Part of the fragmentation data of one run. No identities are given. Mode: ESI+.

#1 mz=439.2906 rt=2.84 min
strong (>30%): 213.122
medium (5-30%): 116.071 199.180 212.144 214.128 266.081 437.235
weak (<5%): 178.052 211.142 305.187

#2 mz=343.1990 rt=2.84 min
strong (>30%): 145.052 202.108
medium (5-30%): 123.117 166.102 199.179 203.113 228.124 229.161 243.142 298.198

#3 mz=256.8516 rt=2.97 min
strong (>30%): 102.093 145.054 202.107
medium (5-30%): 123.120 124.123 184.171 201.127 203.111 228.123 245.145

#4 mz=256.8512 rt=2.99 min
strong (>30%): 102.092 123.119 145.049 202.109
medium (5-30%): 101.028 103.097 128.109 140.136 184.169 228.119

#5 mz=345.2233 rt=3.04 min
strong (>30%): 345.222
medium (5-30%): 127.079 155.071 216.126
weak (<5%): 107.085 164.117 173.083 199.078 201.097 327.217

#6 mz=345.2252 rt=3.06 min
strong (>30%): 345.222
medium (5-30%): 123.121 145.048 171.077 176.117 202.114 206.112 216.078 285.161 313.095

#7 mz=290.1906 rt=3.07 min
strong (>30%): 123.118 202.107
medium (5-30%): 102.092 124.121 128.106 145.049 203.109 228.123 245.146
weak (<5%): 178.050

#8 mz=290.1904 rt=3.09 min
strong (>30%): 202.108
medium (5-30%): 102.095 103.098 123.117 128.106 145.050 159.067 203.111 216.125 245.147

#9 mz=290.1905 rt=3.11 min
strong (>30%): 202.108
medium (5-30%): 102.091 123.119 145.048 184.174 203.110 216.124 227.145 228.120 245.144

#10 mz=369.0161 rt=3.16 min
strong (>30%): 178.051
medium (5-30%): 109.105 120.979 171.137 193.157 206.048 208.061 216.122 323.126 360.255

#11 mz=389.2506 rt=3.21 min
strong (>30%): 389.250
medium (5-30%): 116.072 149.026 161.096 168.068 192.065 202.103 234.110 256.086 313.887

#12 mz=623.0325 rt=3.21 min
strong (>30%): 477.990 540.006 558.017 623.033
medium (5-30%): 393.970 413.978 415.971 455.986 475.994 541.008

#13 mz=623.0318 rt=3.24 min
strong (>30%): 477.990 540.006 558.017 623.032
medium (5-30%): 331.955 393.970 413.977 415.973 455.987 475.993

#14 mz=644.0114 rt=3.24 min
strong (>30%): 602.021 644.012
medium (5-30%): 120.983 311.946 394.963 562.013 582.018 583.304 601.972 603.044

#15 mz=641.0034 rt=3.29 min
strong (>30%): 602.023 640.997
medium (5-30%): 213.130 331.142 455.989 540.016 541.017 562.002 585.226 603.028

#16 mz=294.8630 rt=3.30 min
strong (>30%): 202.108 216.124
medium (5-30%): 102.094 123.118 140.146 145.051 159.066 203.109 245.150 293.172

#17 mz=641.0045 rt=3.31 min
strong (>30%): 602.024
medium (5-30%): 540.003 603.026 639.277 641.000
weak (<5%): 234.141 283.023 298.104 344.153 639.360

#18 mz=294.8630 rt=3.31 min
strong (>30%): 202.109
medium (5-30%): 102.092 109.100 115.038 123.118 145.051 159.064 216.121 217.128 245.150

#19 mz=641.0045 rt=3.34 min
strong (>30%): 602.024
medium (5-30%): 121.067 169.101 440.915 515.096 540.015 603.029 622.019 640.999
weak (<5%): 550.212

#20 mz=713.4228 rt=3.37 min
strong (>30%): 216.123 298.202
medium (5-30%): 159.070 217.125 227.138 229.130 242.140 299.203 499.294 713.421

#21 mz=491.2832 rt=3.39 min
strong (>30%): 275.108 491.282
medium (5-30%): 202.109 216.118 217.120 276.111 455.264 473.272
weak (<5%): 210.123 474.293

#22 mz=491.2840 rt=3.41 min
strong (>30%): 275.109 491.280
medium (5-30%): 123.116 202.105 216.126 284.183 289.702 386.022 455.265 473.279

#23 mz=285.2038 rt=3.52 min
strong (>30%): 145.050 202.108 216.107 285.202
medium (5-30%): 123.115 184.137 203.116 245.144
weak (<5%): 109.108 196.089

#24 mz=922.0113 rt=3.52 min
strong (>30%): 922.015
medium (5-30%): 165.088 553.013 595.008 622.036 644.010 667.184 667.533 882.571 884.556

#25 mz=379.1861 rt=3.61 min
strong (>30%): 220.097 234.114
medium (5-30%): 166.051 178.051 179.054 221.100 235.114
weak (<5%): 145.049 202.109 331.217

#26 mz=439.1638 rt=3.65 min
strong (>30%): 257.070 275.080
medium (5-30%): 102.092 123.116 202.108 213.077 216.122 231.091 239.059 276.089

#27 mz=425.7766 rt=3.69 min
strong (>30%): 202.109
medium (5-30%): 123.118 145.049 228.126 245.149 284.184 284.688 285.182 324.212 367.260

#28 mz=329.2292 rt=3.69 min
strong (>30%): 329.228
medium (5-30%): 145.052 155.125 202.110 228.116
weak (<5%): 102.094 203.110 216.139 245.144 311.225

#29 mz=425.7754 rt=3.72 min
strong (>30%): 202.107
medium (5-30%): 123.117 145.052 159.062 166.161 216.124 228.125 285.180 384.733 425.773

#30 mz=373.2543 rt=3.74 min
strong (>30%): 373.258
medium (5-30%): 173.079
weak (<5%): 110.071 124.043 232.096 247.937 270.978 271.933 289.977 332.946

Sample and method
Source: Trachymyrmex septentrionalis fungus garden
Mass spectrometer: maXis
Study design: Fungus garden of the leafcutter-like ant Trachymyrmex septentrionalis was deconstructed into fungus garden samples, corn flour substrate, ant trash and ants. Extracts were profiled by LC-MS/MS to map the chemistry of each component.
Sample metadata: material: fungus garden; extract: dichloromethane:methanol 2:1; method: C18 reversed phase, ESI positive, maXis Q-TOF
Data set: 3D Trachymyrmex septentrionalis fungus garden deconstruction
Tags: Trachymyrmex septentrionalis, Fungus garden
Repository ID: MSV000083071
